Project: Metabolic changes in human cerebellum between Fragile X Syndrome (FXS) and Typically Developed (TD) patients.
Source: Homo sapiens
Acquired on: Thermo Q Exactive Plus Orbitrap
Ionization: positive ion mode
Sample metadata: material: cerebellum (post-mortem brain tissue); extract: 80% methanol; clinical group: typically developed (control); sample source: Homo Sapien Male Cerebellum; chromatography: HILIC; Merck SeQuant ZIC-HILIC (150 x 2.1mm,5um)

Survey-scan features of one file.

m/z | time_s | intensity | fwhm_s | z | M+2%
192.011 | 377 | 3.3e4 | 10 | - | -
212.033 | 377 | 2.9e4 | 34 | - | -
141.102 | 377 | 2.8e4 | 35 | - | -
189.073 | 377 | 2.8e4 | 13 | - | -
154.912 | 377 | 2.4e4 | 31 | - | -
178.107 | 377 | 2.2e4 | 9 | - | -
186.222 | 377 | 2.1e4 | 16 | - | -
200.863 | 377 | 2.0e4 | 29 | - | -
294.206 | 377 | 1.8e4 | 9 | - | -
212.104 | 379 | 6.9e4 | 13 | - | -
273.130 | 379 | 3.5e4 | 16 | - | -
212.081 | 379 | 3.5e4 | 22 | - | -
228.268 | 379 | 2.9e4 | 47 | - | -
380.337 | 379 | 2.9e4 | 20 | - | -
280.150 | 380 | 4.1e4 | 12 | - | -
153.041 | 380 | 4.0e4 | 13 | - | -
555.053 | 380 | 3.5e4 | 13 | - | -
182.009 | 380 | 2.7e4 | 31 | - | -
121.040 | 380 | 2.1e4 | 15 | - | -
240.142 | 380 | 1.6e4 | 10 | - | -
212.105 | 382 | 8.3e4 | 20 | - | -
227.114 | 382 | 5.3e4 | 23 | - | -
122.086 | 382 | 3.5e4 | 12 | - | -
113.111 | 382 | 3.1e4 | 13 | - | -
155.107 | 382 | 2.6e4 | 25 | - | -
258.170 | 382 | 2.4e4 | 19 | - | -
198.099 | 383 | 4.7e4 | 12 | - | -
166.072 | 383 | 3.6e4 | 15 | - | -
216.123 | 383 | 3.2e4 | 165 | - | -
197.005 | 383 | 3.2e4 | 13 | - | -
402.357 | 383 | 3.1e4 | 57 | - | -
219.174 | 383 | 2.9e4 | 38 | - | -
370.233 | 383 | 2.9e4 | 28 | - | -
178.881 | 383 | 2.4e4 | 19 | - | -
182.190 | 383 | 2.1e4 | 26 | - | -
175.023 | 385 | 8.0e4 | 12 | - | -
260.053 | 385 | 4.7e4 | 23 | - | -
105.074 | 385 | 4.2e4 | 111 | - | -
190.997 | 385 | 3.6e4 | 7 | - | -
134.081 | 385 | 3.6e4 | 28 | - | -
140.082 | 385 | 3.0e4 | 94 | - | -
314.171 | 385 | 2.6e4 | 16 | - | -
192.138 | 385 | 2.4e4 | 10 | - | -
164.092 | 385 | 2.4e4 | 22 | - | -
340.393 | 385 | 2.1e4 | 15 | - | -
143.118 | 385 | 2.1e4 | 23 | - | -
151.086 | 385 | 1.7e4 | 10 | - | -
257.074 | 386 | 4.8e4 | 9 | - | -
118.081 | 386 | 4.6e4 | 9 | - | -
273.048 | 386 | 4.5e4 | 10 | - | -
478.196 | 386 | 4.0e4 | 16 | - | -
87.056 | 386 | 2.5e4 | 9 | - | -
184.170 | 386 | 2.4e4 | 13 | - | -
163.123 | 386 | 1.8e4 | 15 | - | -
160.108 | 388 | 1.1e5 | 114 | - | -
212.087 | 388 | 9.1e4 | 22 | - | -
288.203 | 388 | 5.9e4 | 16 | - | -
171.033 | 388 | 4.0e4 | 15 | - | -
257.057 | 388 | 3.4e4 | 15 | - | -
226.180 | 388 | 2.5e4 | 29 | - | -
300.195 | 388 | 2.3e4 | 54 | - | -
127.123 | 388 | 2.3e4 | 12 | - | -
256.059 | 389 | 1.6e5 | 16 | - | -
291.085 | 389 | 6.6e4 | 10 | - | -
162.050 | 389 | 4.5e4 | 12 | - | -
91.095 | 389 | 4.5e4 | 91 | - | -
313.066 | 389 | 4.2e4 | 13 | - | -
98.985 | 389 | 3.2e4 | 18 | - | -
123.079 | 389 | 3.0e4 | 51 | - | -
152.107 | 389 | 2.8e4 | 18 | - | -
468.389 | 389 | 2.4e4 | 26 | - | -
138.091 | 389 | 2.0e4 | 20 | - | -
204.123 | 389 | 1.9e4 | 12 | - | -
258.054 | 391 | 6.7e4 | 16 | - | -
155.010 | 391 | 5.0e4 | 12 | - | -
175.071 | 391 | 4.8e4 | 18 | - | -
122.077 | 391 | 3.6e4 | 15 | - | -
154.134 | 391 | 3.2e4 | 120 | - | -
297.242 | 391 | 3.0e4 | 83 | - | -
158.045 | 391 | 2.7e4 | 6 | - | -
145.170 | 391 | 2.7e4 | 74 | - | -
127.073 | 391 | 2.6e4 | 31 | - | -
200.165 | 391 | 2.4e4 | 53 | - | -
369.428 | 391 | 2.3e4 | 47 | - | -
202.144 | 391 | 2.0e4 | 23 | - | -
183.149 | 391 | 2.0e4 | 15 | - | -
244.094 | 392 | 5.4e4 | 15 | - | -
255.025 | 392 | 4.1e4 | 16 | - | -
252.144 | 392 | 2.5e4 | 12 | - | -
106.053 | 392 | 2.4e4 | 15 | - | -
73.077 | 392 | 2.2e4 | 31 | - | -
222.149 | 392 | 1.9e4 | 6 | - | -
88.079 | 394 | 4.2e4 | 13 | - | -
221.113 | 394 | 3.9e4 | 29 | - | -
122.086 | 394 | 3.7e4 | 10 | - | -
83.050 | 394 | 2.4e4 | 7 | - | -
264.085 | 394 | 2.3e4 | 31 | - | -
173.165 | 394 | 2.1e4 | 12 | - | -
119.086 | 395 | 1.3e5 | 79 | - | -
212.106 | 395 | 8.5e4 | 18 | - | -
246.108 | 395 | 5.6e4 | 12 | - | -
257.124 | 395 | 4.1e4 | 26 | - | -
170.117 | 395 | 3.8e4 | 158 | - | -
180.159 | 395 | 2.8e4 | 57 | - | -
114.980 | 395 | 2.7e4 | 47 | - | -
307.997 | 395 | 2.7e4 | 51 | - | -
158.991 | 397 | 2.9e4 | 111 | - | -
290.269 | 397 | 2.3e4 | 12 | - | -
753.517 | 398 | 3.7e4 | 37 | - | -
128.071 | 398 | 2.6e4 | 9 | - | -
137.946 | 398 | 2.2e4 | 12 | - | -
200.128 | 398 | 2.1e4 | 20 | - | -
418.379 | 398 | 2.1e4 | 9 | - | -
270.144 | 399 | 9.7e4 | 25 | - | -
134.081 | 399 | 4.9e4 | 20 | - | -
212.164 | 399 | 3.5e4 | 101 | - | -
309.041 | 399 | 2.8e4 | 12 | - | -
136.112 | 399 | 2.6e4 | 19 | - | -
759.220 | 399 | 2.5e4 | 13 | - | -
166.975 | 399 | 1.9e4 | 12 | - | -
260.197 | 401 | 4.3e4 | 31 | - | -
242.115 | 401 | 3.5e4 | 9 | - | -
176.128 | 402 | 8.8e4 | 13 | - | -
266.013 | 402 | 4.8e4 | 56 | - | -
253.009 | 402 | 4.2e4 | 7 | - | -
180.067 | 402 | 4.0e4 | 159 | - | -
786.162 | 402 | 3.5e4 | 13 | - | -
137.025 | 402 | 3.3e4 | 23 | - | -
79.042 | 402 | 3.1e4 | 93 | - | -
182.009 | 402 | 2.7e4 | 13 | - | -
256.039 | 402 | 2.6e4 | 7 | - | -
89.073 | 402 | 2.5e4 | 17 | - | -
468.389 | 402 | 2.5e4 | 10 | - | -
104.037 | 402 | 2.3e4 | 12 | - | -
126.991 | 402 | 2.1e4 | 23 | - | -
169.017 | 404 | 1.1e5 | 12 | - | -
128.143 | 404 | 4.0e4 | 98 | - | -
423.182 | 404 | 3.1e4 | 26 | - | -
193.122 | 404 | 2.6e4 | 22 | - | -
203.139 | 405 | 1.3e5 | 12 | - | -
254.043 | 405 | 1.0e5 | 13 | - | -
160.034 | 405 | 7.1e4 | 9 | - | -
215.139 | 405 | 5.3e4 | 12 | - | -
231.134 | 405 | 5.1e4 | 13 | - | -
98.060 | 405 | 4.5e4 | 16 | - | -
287.053 | 405 | 4.2e4 | 6 | - | -
307.948 | 405 | 2.9e4 | 72 | - | -
444.331 | 405 | 2.7e4 | 9 | - | -
199.011 | 405 | 2.7e4 | 39 | - | -
75.056 | 405 | 2.6e4 | 28 | - | -
188.092 | 405 | 2.5e4 | 41 | - | -
150.112 | 405 | 2.4e4 | 31 | - | -
240.142 | 405 | 2.1e4 | 19 | - | -
247.129 | 407 | 1.6e5 | 15 | - | -
163.053 | 407 | 1.1e5 | 50 | - | -
445.164 | 407 | 7.8e4 | 16 | - | -
124.087 | 407 | 5.3e4 | 35 | - | -
281.113 | 407 | 5.2e4 | 10 | - | -
147.076 | 407 | 5.0e4 | 19 | - | -
186.196 | 407 | 4.4e4 | 110 | - | -
162.983 | 407 | 3.6e4 | 63 | - | -
95.086 | 407 | 3.5e4 | 116 | - | -
129.139 | 407 | 2.7e4 | 16 | - | -
223.169 | 407 | 2.6e4 | 7 | - | -
269.110 | 407 | 2.6e4 | 9 | - | -
140.107 | 407 | 2.4e4 | 44 | - | -
143.118 | 408 | 4.0e4 | 15 | - | -
461.138 | 408 | 3.7e4 | 15 | - | -
160.181 | 408 | 3.7e4 | 51 | - | -
262.073 | 408 | 3.4e4 | 9 | - | -
120.102 | 408 | 3.4e4 | 86 | - | -
297.242 | 408 | 3.2e4 | 69 | - | -
167.107 | 408 | 2.9e4 | 102 | - | -
576.465 | 408 | 2.7e4 | 35 | - | -
124.041 | 408 | 2.3e4 | 23 | - | -
141.102 | 408 | 2.1e4 | 17 | - | -
226.045 | 410 | 1.3e5 | 12 | - | -
206.102 | 410 | 1.1e5 | 12 | - | -
116.057 | 410 | 8.0e4 | 13 | - | -
235.080 | 410 | 7.9e4 | 26 | - | -
146.165 | 410 | 6.3e4 | 64 | - | -
279.027 | 410 | 5.7e4 | 12 | - | -
126.091 | 410 | 5.1e4 | 26 | - | -
172.112 | 410 | 4.8e4 | 39 | - | -
211.105 | 410 | 4.2e4 | 13 | - | -
221.074 | 410 | 3.9e4 | 85 | - | -
758.220 | 410 | 3.7e4 | 17 | - | -
241.180 | 410 | 3.5e4 | 180 | - | -
684.201 | 410 | 3.1e4 | 25 | - | -
222.111 | 410 | 2.3e4 | 26 | - | -
149.060 | 410 | 2.2e4 | 15 | - | -
95.050 | 411 | 8.1e4 | 12 | - | -
233.149 | 411 | 7.7e4 | 10 | - | -
116.053 | 411 | 7.3e4 | 64 | - | -
212.109 | 411 | 4.3e4 | 19 | - | -
236.073 | 411 | 4.0e4 | 127 | - | -
121.065 | 411 | 3.9e4 | 13 | - | -
358.160 | 411 | 3.6e4 | 9 | - | -
242.019 | 411 | 3.6e4 | 10 | - | -
250.022 | 411 | 3.6e4 | 9 | - | -
